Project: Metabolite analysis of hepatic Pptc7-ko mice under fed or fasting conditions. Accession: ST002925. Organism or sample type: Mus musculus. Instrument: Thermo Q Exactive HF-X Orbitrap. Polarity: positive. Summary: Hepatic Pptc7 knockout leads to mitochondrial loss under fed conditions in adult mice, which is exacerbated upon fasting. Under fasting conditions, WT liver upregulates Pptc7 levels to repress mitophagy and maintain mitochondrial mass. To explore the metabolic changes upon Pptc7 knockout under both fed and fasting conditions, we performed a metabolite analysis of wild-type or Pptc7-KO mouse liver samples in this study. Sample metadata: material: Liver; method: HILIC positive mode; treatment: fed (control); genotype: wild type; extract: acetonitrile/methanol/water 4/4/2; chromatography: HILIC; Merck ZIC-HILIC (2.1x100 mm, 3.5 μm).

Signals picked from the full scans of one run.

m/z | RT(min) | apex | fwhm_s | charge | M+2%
645.2407 | 2.53 | 4.3e5 | 23 | - | -
267.8176 | 2.53 | 4.0e5 | 11 | - | -
273.9780 | 2.53 | 3.3e5 | 5 | - | -
874.5645 | 2.53 | 3.2e5 | 13 | 1 | -
146.0188 | 2.54 | 1.0e6 | 14 | - | -
936.7198 | 2.54 | 5.2e5 | 9 | - | -
299.2694 | 2.55 | 2.6e5 | 11 | - | -
539.2843 | 2.58 | 8.9e5 | 25 | - | -
131.1180 | 2.58 | 2.2e5 | 18 | - | -
104.9927 | 2.59 | 2.5e6 | 8 | - | -
937.7230 | 2.59 | 3.3e5 | 10 | - | -
138.1277 | 2.60 | 1.3e6 | 21 | - | -
274.5671 | 2.61 | 3.1e5 | 5 | - | -
273.9767 | 2.61 | 2.9e5 | 5 | - | -
185.1648 | 2.68 | 4.6e5 | 27 | - | -
293.1906 | 2.68 | 3.5e5 | 19 | - | -
260.2583 | 2.68 | 2.9e5 | 14 | - | -
123.0555 | 2.69 | 1.6e6 | 38 | - | -
356.3521 | 2.71 | 1.5e6 | 10 | 1 | -
262.2376 | 2.71 | 9.9e5 | 20 | 1 | -
708.5117 | 2.71 | 6.9e5 | 30 | 1 | -
694.4958 | 2.71 | 5.2e5 | 26 | 1 | -
268.1807 | 2.71 | 5.1e5 | 9 | - | -
460.2692 | 2.71 | 3.0e5 | 28 | - | -
550.2662 | 2.71 | 2.7e5 | 26 | - | -
446.2537 | 2.71 | 2.2e5 | 28 | - | -
727.4655 | 2.71 | 2.2e5 | 29 | - | -
286.3102 | 2.72 | 5.4e5 | 37 | - | -
585.3746 | 2.72 | 2.7e5 | 20 | - | -
107.9672 | 2.74 | 1.9e6 | 46 | - | -
123.9409 | 2.74 | 1.2e6 | 81 | - | -
358.3680 | 2.78 | 6.2e5 | 11 | - | -
163.1229 | 2.78 | 6.1e5 | 36 | 1 | -
148.9822 | 2.78 | 5.0e5 | 25 | - | -
205.1547 | 2.79 | 5.6e5 | 20 | - | -
372.3471 | 2.79 | 2.5e5 | 22 | - | -
104.9927 | 2.80 | 2.4e6 | 27 | 1 | -
189.0733 | 2.86 | 1.2e6 | 17 | 1 | -
536.2654 | 2.87 | 1.2e6 | 29 | - | -
496.2727 | 2.87 | 6.0e5 | 31 | - | -
514.2834 | 2.88 | 1.3e6 | 30 | 1 | -
128.1071 | 2.88 | 1.1e6 | 24 | - | -
558.2473 | 2.88 | 5.4e5 | 30 | - | -
98.0718 | 2.89 | 5.7e5 | 3 | - | -
272.1853 | 2.89 | 3.1e5 | 74 | - | -
127.0729 | 2.90 | 3.3e5 | 21 | - | -
537.2688 | 2.91 | 3.4e5 | 26 | - | -
485.5039 | 2.91 | 2.2e5 | 11 | - | -
406.2026 | 2.95 | 5.3e5 | 11 | 1 | -
217.1369 | 2.95 | 3.3e5 | 23 | - | -
139.0501 | 2.98 | 2.2e5 | 29 | - | -
650.3219 | 2.99 | 2.3e5 | 18 | - | -
138.1277 | 3.02 | 1.3e6 | 10 | - | -
374.3630 | 3.03 | 4.6e5 | 12 | 1 | -
531.3100 | 3.04 | 7.0e5 | 32 | - | -
300.2897 | 3.04 | 3.9e5 | 50 | - | -
273.9784 | 3.04 | 3.6e5 | 4 | - | -
892.6940 | 3.06 | 2.4e5 | 11 | - | -
218.1751 | 3.07 | 4.7e5 | 19 | - | -
316.1814 | 3.07 | 3.1e5 | 8 | - | -
258.1088 | 3.07 | 2.8e5 | 16 | - | -
173.0669 | 3.09 | 1.2e6 | 20 | 1 | -
139.0614 | 3.09 | 2.9e5 | 19 | - | -
190.0533 | 3.09 | 2.3e5 | 54 | - | -
242.2842 | 3.10 | 1.1e6 | 9 | 1 | -
113.0348 | 3.10 | 2.2e5 | 24 | - | -
123.0555 | 3.12 | 1.4e6 | 9 | - | -
113.0712 | 3.12 | 6.8e5 | 9 | - | -
234.2065 | 3.12 | 2.6e5 | 24 | - | -
316.2849 | 3.12 | 2.4e5 | 37 | - | -
346.3314 | 3.13 | 2.4e6 | 14 | 1 | -
787.5075 | 3.13 | 3.9e5 | 30 | - | -
822.4771 | 3.13 | 3.4e5 | 23 | - | -
138.0429 | 3.14 | 1.2e6 | 17 | 1 | -
874.5642 | 3.14 | 5.4e5 | 11 | - | -
627.5345 | 3.14 | 2.5e5 | 71 | - | -
160.0310 | 3.15 | 7.4e5 | 23 | - | -
154.0532 | 3.15 | 6.5e5 | 13 | - | -
112.0509 | 3.15 | 4.9e5 | 30 | - | -
273.1659 | 3.15 | 3.3e5 | 13 | - | -
130.0613 | 3.15 | 3.0e5 | 20 | - | -
256.2632 | 3.15 | 2.8e5 | 25 | - | -
138.1277 | 3.16 | 1.3e6 | 8 | - | -
936.7202 | 3.17 | 7.4e5 | 11 | 1 | 32
821.4743 | 3.17 | 5.5e5 | 24 | - | -
875.5677 | 3.17 | 3.2e5 | 14 | - | -
293.8957 | 3.17 | 2.9e5 | 117 | - | -
200.0543 | 3.18 | 1.2e6 | 24 | - | -
799.4902 | 3.18 | 9.7e5 | 20 | 1 | -
178.0723 | 3.18 | 9.4e5 | 24 | 1 | -
241.1911 | 3.18 | 8.9e5 | 22 | - | -
239.2482 | 3.18 | 7.7e5 | 10 | 1 | -
273.9767 | 3.18 | 6.5e5 | 7 | 1 | -
652.3379 | 3.18 | 4.0e5 | 13 | 1 | -
295.0666 | 3.18 | 2.8e5 | 13 | - | -
224.8923 | 3.18 | 2.6e5 | 123 | - | -
214.2165 | 3.18 | 2.4e5 | 11 | - | -
175.0017 | 3.19 | 2.0e6 | 24 | - | -
274.5675 | 3.19 | 7.4e5 | 8 | 1 | -
273.0837 | 3.19 | 4.1e5 | 15 | - | -
137.1495 | 3.19 | 3.5e5 | 10 | - | -
181.0096 | 3.19 | 3.2e5 | 22 | - | -
176.0352 | 3.19 | 3.1e5 | 14 | - | -
104.9927 | 3.20 | 2.4e6 | 27 | 1 | -
136.9405 | 3.20 | 5.7e5 | 18 | - | -
228.2322 | 3.21 | 2.3e5 | 32 | - | -
115.0698 | 3.22 | 9.4e5 | 6 | - | -
250.1043 | 3.23 | 4.1e5 | 11 | - | -
275.3896 | 3.23 | 3.3e5 | 7 | - | -
136.0482 | 3.25 | 1.4e6 | 7 | - | -
272.2583 | 3.25 | 1.2e6 | 18 | 1 | -
112.0872 | 3.25 | 7.8e5 | 29 | - | -
104.1074 | 3.25 | 6.8e5 | 45 | - | -
213.2325 | 3.25 | 5.2e5 | 9 | 1 | -
192.1595 | 3.26 | 5.4e5 | 23 | - | -
332.3156 | 3.26 | 3.6e5 | 14 | - | -
154.0975 | 3.27 | 2.3e5 | 19 | - | -
260.2582 | 3.28 | 6.4e5 | 12 | 1 | -
270.2425 | 3.28 | 3.9e5 | 149 | - | -
329.2792 | 3.29 | 3.1e5 | 19 | - | -
114.0916 | 3.31 | 5.3e5 | 19 | - | -
126.0776 | 3.32 | 2.5e5 | 19 | - | -
252.0334 | 3.36 | 8.7e5 | 18 | - | -
171.1491 | 3.36 | 6.6e5 | 24 | - | -
449.2336 | 3.36 | 2.7e5 | 8 | 1 | -
230.0515 | 3.38 | 1.7e6 | 19 | - | -
148.9934 | 3.39 | 1.3e6 | 238 | - | -
340.2821 | 3.39 | 2.6e5 | 12 | - | -
130.0864 | 3.40 | 1.8e6 | 20 | - | -
79.9903 | 3.40 | 8.1e5 | 27 | - | -
74.0971 | 3.40 | 7.3e5 | 18 | - | -
114.0915 | 3.40 | 6.2e5 | 5 | - | -
192.9444 | 3.41 | 4.8e5 | 116 | - | -
150.0947 | 3.41 | 4.5e5 | 21 | - | -
333.3340 | 3.41 | 3.7e5 | 20 | - | -
202.2164 | 3.44 | 6.0e5 | 32 | 1 | -
908.6885 | 3.44 | 3.5e5 | 12 | 1 | 21
244.2270 | 3.45 | 5.3e5 | 16 | - | -
245.9906 | 3.45 | 3.3e5 | 4 | - | -
246.4922 | 3.45 | 3.1e5 | 13 | - | -
123.9409 | 3.46 | 1.3e6 | 42 | - | -
305.3031 | 3.46 | 4.3e5 | 21 | - | -
152.0221 | 3.46 | 3.9e5 | 23 | - | -
114.0915 | 3.50 | 7.5e5 | 6 | - | -
170.0303 | 3.52 | 2.4e5 | 13 | - | -
136.0482 | 3.53 | 2.7e6 | 20 | 1 | -
528.2706 | 3.53 | 2.0e6 | 20 | 1 | 8
227.1250 | 3.53 | 1.4e6 | 18 | 1 | -
377.1453 | 3.53 | 9.6e5 | 19 | 1 | -
115.0635 | 3.53 | 6.5e5 | 22 | - | -
372.3470 | 3.53 | 5.3e5 | 23 | - | -
362.3263 | 3.53 | 4.3e5 | 21 | - | -
399.1274 | 3.53 | 3.2e5 | 19 | - | -
489.3185 | 3.53 | 3.0e5 | 24 | 1 | -
629.3575 | 3.53 | 2.3e5 | 12 | 1 | -
550.4468 | 3.58 | 6.8e5 | 10 | 1 | -
232.2271 | 3.61 | 4.0e5 | 16 | 1 | -
166.0723 | 3.62 | 1.4e6 | 25 | 1 | -
104.1074 | 3.62 | 7.0e5 | 31 | - | -
721.5068 | 3.64 | 8.4e5 | 29 | 1 | -
798.5079 | 3.64 | 5.3e5 | 31 | - | -
166.0975 | 3.64 | 3.8e5 | 90 | - | -
248.1500 | 3.64 | 3.4e5 | 9 | - | -
359.2362 | 3.64 | 2.4e5 | 33 | - | -
104.9927 | 3.65 | 2.3e6 | 11 | - | -
74.0971 | 3.66 | 6.9e5 | 29 | - | -
129.0660 | 3.66 | 2.9e5 | 68 | - | -
152.0706 | 3.67 | 3.2e5 | 24 | - | -
708.5118 | 3.69 | 5.7e5 | 27 | 1 | -
694.4956 | 3.69 | 4.4e5 | 25 | 1 | -
259.2822 | 3.69 | 3.6e5 | 19 | - | -
270.3153 | 3.69 | 2.5e5 | 33 | - | -
114.0916 | 3.70 | 1.1e6 | 12 | - | -
480.2778 | 3.72 | 2.6e6 | 82 | 1 | -
316.1754 | 3.72 | 3.2e5 | 16 | - | -
258.2791 | 3.73 | 1.9e6 | 22 | - | -
146.0998 | 3.73 | 1.3e6 | 25 | - | -
119.0603 | 3.73 | 2.3e5 | 4 | - | -
114.0916 | 3.74 | 1.3e6 | 7 | - | -
112.0873 | 3.76 | 1.1e6 | 30 | - | -
104.9927 | 3.79 | 2.1e6 | 4 | - | -
131.1625 | 3.79 | 7.1e5 | 36 | - | -
216.1959 | 3.80 | 2.6e5 | 16 | - | -
119.0603 | 3.81 | 4.5e5 | 4 | - | -
293.0743 | 3.82 | 3.5e5 | 20 | - | -
282.2790 | 3.82 | 2.5e5 | 26 | - | -
211.9158 | 3.83 | 8.5e5 | 3 | - | -
94.0655 | 3.83 | 3.8e5 | 7 | - | -
104.9927 | 3.84 | 2.3e6 | 3 | - | -
114.0916 | 3.84 | 1.1e6 | 5 | - | -
554.2546 | 3.85 | 2.6e5 | 58 | - | -
560.2628 | 3.86 | 8.8e5 | 77 | 1 | -
242.2841 | 3.86 | 4.4e5 | 17 | 1 | -
576.2367 | 3.89 | 2.4e5 | 36 | - | -
538.2810 | 3.90 | 1.8e6 | 92 | 1 | -
271.0923 | 3.90 | 1.3e6 | 19 | 1 | -
212.3188 | 3.90 | 1.0e6 | 3 | - | -
587.3704 | 3.90 | 8.8e5 | 16 | 1 | -
212.8777 | 3.90 | 5.3e5 | 4 | - | -
211.3633 | 3.90 | 5.2e5 | 4 | - | -
